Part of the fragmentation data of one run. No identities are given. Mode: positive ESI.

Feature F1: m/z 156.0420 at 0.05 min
above 30% of base peak: 156.042 113.963 72.937. 10-30%: 131.974 90.948 74.097. below 10%: 115.964 114.966 130.063 132.976 54.030 62.012.

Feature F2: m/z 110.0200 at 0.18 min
above 30% of base peak: 87.004. 10-30%: 72.937 96.009. below 10%: 90.948 69.934 105.003 67.055.

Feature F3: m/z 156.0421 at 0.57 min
above 30% of base peak: 156.042 113.964 72.937 131.974. 10-30%: 74.097 90.948. below 10%: 115.964 142.967 130.063 114.965 108.958 123.138.

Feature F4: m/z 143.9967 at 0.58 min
above 30% of base peak: 84.960 122.019 121.966 120.023. 10-30%: 102.970 97.008. below 10%: 62.929 103.956 78.998 120.981 92.050 84.090.

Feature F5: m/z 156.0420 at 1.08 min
above 30% of base peak: 156.042 113.964 72.937. 10-30%: 131.974. below 10%: 115.964 74.097 90.948 74.937 73.938 130.063 114.964 107.082.

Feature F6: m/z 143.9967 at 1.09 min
above 30% of base peak: 84.960 122.019. 10-30%: 121.966 120.023 102.970. below 10%: 97.008 120.981 119.950 74.058 56.965.

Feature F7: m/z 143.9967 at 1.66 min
above 30% of base peak: 84.960 122.019. 10-30%: 120.023 121.966 102.970 97.008. below 10%: 120.980 62.929 78.997 56.965.

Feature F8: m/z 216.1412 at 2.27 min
above 30% of base peak: 216.141 151.938 133.927. 10-30%: 176.147. below 10%: 92.053.

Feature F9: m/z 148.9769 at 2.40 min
above 30% of base peak: 121.028 107.060 116.972 90.903 123.964. 10-30%: 62.926.

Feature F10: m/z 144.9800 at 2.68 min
above 30% of base peak: 121.966. 10-30%: 62.929 103.955. below 10%: 144.982.

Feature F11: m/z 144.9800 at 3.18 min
above 30% of base peak: 121.966. 10-30%: 62.929 103.956. below 10%: 144.982 120.964.

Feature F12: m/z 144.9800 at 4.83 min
above 30% of base peak: 121.966. 10-30%: 62.929 103.955. below 10%: 120.965 122.964.

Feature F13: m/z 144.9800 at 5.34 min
above 30% of base peak: 121.966. 10-30%: 62.929 103.955. below 10%: 120.965 144.982.

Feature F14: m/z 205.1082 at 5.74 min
above 30% of base peak: 113.963 131.974 205.108. 10-30%: 163.097. below 10%: 187.098 72.937 154.991 123.055 64.899 138.023.

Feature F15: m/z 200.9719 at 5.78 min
above 30% of base peak: 178.004 184.045 118.142 62.889.

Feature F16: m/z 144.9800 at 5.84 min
above 30% of base peak: 121.966. 10-30%: 62.929 103.955. below 10%: 144.982.

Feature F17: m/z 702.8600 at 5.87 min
above 30% of base peak: 226.951 90.976 158.964. below 10%: 490.504 475.338 453.832 160.986 78.039 173.830 80.919.

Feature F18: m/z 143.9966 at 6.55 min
above 30% of base peak: 84.960 121.966 122.019. 10-30%: 102.970 62.929 103.955 120.023 120.981. below 10%: 97.008 120.965 134.012 83.930.

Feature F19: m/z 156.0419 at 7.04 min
above 30% of base peak: 113.964 156.042 72.937 131.974. 10-30%: 90.948 74.097 115.964. below 10%: 114.965 140.951 132.958 73.938 149.868 102.949 142.967 131.145 96.938.

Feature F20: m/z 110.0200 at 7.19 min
above 30% of base peak: 87.004 72.937. below 10%: 96.009 90.948 69.934 77.999.

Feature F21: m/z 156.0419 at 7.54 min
above 30% of base peak: 113.963 156.042 72.937 131.974. 10-30%: 90.948 74.097. below 10%: 115.964 114.965 74.938 108.958 91.111 139.887 110.054 64.960 73.938.

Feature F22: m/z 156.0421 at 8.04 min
above 30% of base peak: 156.042 113.963 72.937 131.974. 10-30%: 90.948 74.097. below 10%: 130.063 115.964 114.965 74.938 133.974 105.137 80.002.

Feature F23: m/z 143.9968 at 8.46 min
above 30% of base peak: 84.960 122.019 121.966. 10-30%: 120.024 102.970. below 10%: 97.008 120.981 62.929 103.955 134.013 98.096.

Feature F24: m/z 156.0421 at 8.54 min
above 30% of base peak: 156.042 72.937 113.964 131.974. 10-30%: 90.947. below 10%: 130.063 74.097 115.964 132.958 114.967 79.067 100.005 74.978.

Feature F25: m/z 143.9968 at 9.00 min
above 30% of base peak: 84.960 122.019 120.024. 10-30%: 121.966 102.970. below 10%: 97.008 120.981 62.929 56.965 73.893 78.997 83.930.

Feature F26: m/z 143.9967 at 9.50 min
above 30% of base peak: 84.960 122.019 120.023. 10-30%: 121.966 102.970 97.008. below 10%: 120.980 62.929.

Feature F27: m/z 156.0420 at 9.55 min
above 30% of base peak: 156.042 113.964 72.937 131.974. 10-30%: 74.097 115.964. below 10%: 90.948 130.063 73.938 114.965 62.959 112.052 74.938.

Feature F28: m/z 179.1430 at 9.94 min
above 30% of base peak: 179.143. 10-30%: 156.970. below 10%: 119.049 155.975 116.001.

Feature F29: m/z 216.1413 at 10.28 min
above 30% of base peak: 151.938 216.141 133.927. below 10%: 80.948 74.096.

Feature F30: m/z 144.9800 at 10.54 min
above 30% of base peak: 121.966. 10-30%: 62.929 103.955. below 10%: 144.982.

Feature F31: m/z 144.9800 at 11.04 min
above 30% of base peak: 121.966. 10-30%: 62.929 103.955. below 10%: 120.965 119.910.

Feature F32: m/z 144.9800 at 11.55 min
above 30% of base peak: 121.966. 10-30%: 62.929 103.956. below 10%: 120.965 144.982.

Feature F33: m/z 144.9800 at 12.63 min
above 30% of base peak: 121.966. 10-30%: 62.929 103.955. below 10%: 120.965.

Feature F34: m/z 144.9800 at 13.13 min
above 30% of base peak: 121.966. 10-30%: 62.929 103.955. below 10%: 120.965 144.982.

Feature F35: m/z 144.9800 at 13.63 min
above 30% of base peak: 121.966. 10-30%: 62.929 103.955.

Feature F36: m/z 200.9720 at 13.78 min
above 30% of base peak: 184.045 160.086 193.247 177.190 108.857.

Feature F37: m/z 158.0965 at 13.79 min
above 30% of base peak: 158.096 90.977. below 10%: 139.068 135.981 102.091 135.055 64.978 121.966 99.044 148.977 57.070 58.065.

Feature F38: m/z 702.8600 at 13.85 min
above 30% of base peak: 226.952 158.964 90.976. below 10%: 362.926 415.007 158.042 122.870 61.045.

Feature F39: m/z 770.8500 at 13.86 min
above 30% of base peak: 226.951 158.964 90.976. 10-30%: 362.924. below 10%: 216.251 260.756 197.074.

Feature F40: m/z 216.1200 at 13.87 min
above 30% of base peak: 80.948. 10-30%: 90.976 175.098 134.071. below 10%: 199.098 174.103 176.120 157.027 158.071 198.103 176.094 97.921 133.928 119.125 71.895.

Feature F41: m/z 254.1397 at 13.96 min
above 30% of base peak: 254.140. 10-30%: 212.238. below 10%: 220.885 117.960 80.948 213.114 69.070 131.119.

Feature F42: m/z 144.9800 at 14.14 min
above 30% of base peak: 121.966. 10-30%: 62.929 103.955. below 10%: 144.982.

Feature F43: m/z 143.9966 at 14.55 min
above 30% of base peak: 84.960 121.966 122.019. 10-30%: 102.970 103.955 62.929 120.023. below 10%: 97.007 120.980 120.965 134.012 116.002 119.951 56.965.

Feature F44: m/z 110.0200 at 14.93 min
above 30% of base peak: 87.004. 10-30%: 72.937 69.934 90.948. below 10%: 96.009 105.003 77.999 81.034 77.955.

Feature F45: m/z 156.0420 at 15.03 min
above 30% of base peak: 156.042 113.964 72.937 131.974 90.948. 10-30%: 74.096 115.964 142.966. below 10%: 114.965 132.958 73.938 130.063 149.985 107.857 142.951.

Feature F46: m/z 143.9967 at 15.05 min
above 30% of base peak: 84.960 122.019 121.966. 10-30%: 102.970 120.024. below 10%: 120.981 97.008 103.955 62.929 102.948 56.965 83.930.

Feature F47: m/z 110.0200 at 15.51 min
above 30% of base peak: 87.004. 10-30%: 72.937. below 10%: 90.948 96.009 77.999 56.006 67.964.

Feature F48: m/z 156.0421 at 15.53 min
above 30% of base peak: 156.042 113.964 72.937. 10-30%: 131.974 74.097 90.948 115.964. below 10%: 74.938 130.063 114.966 121.061 104.141 54.997.

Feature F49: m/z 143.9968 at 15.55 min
above 30% of base peak: 84.960 121.966 122.019 120.023. 10-30%: 102.970 62.929. below 10%: 120.981 103.955 97.007 102.948 83.930 104.102.

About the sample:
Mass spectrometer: Q Exactive
Run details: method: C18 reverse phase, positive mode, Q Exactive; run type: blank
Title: ONR Primary - plasma
Tags: GNPS, sleep, metabolomics
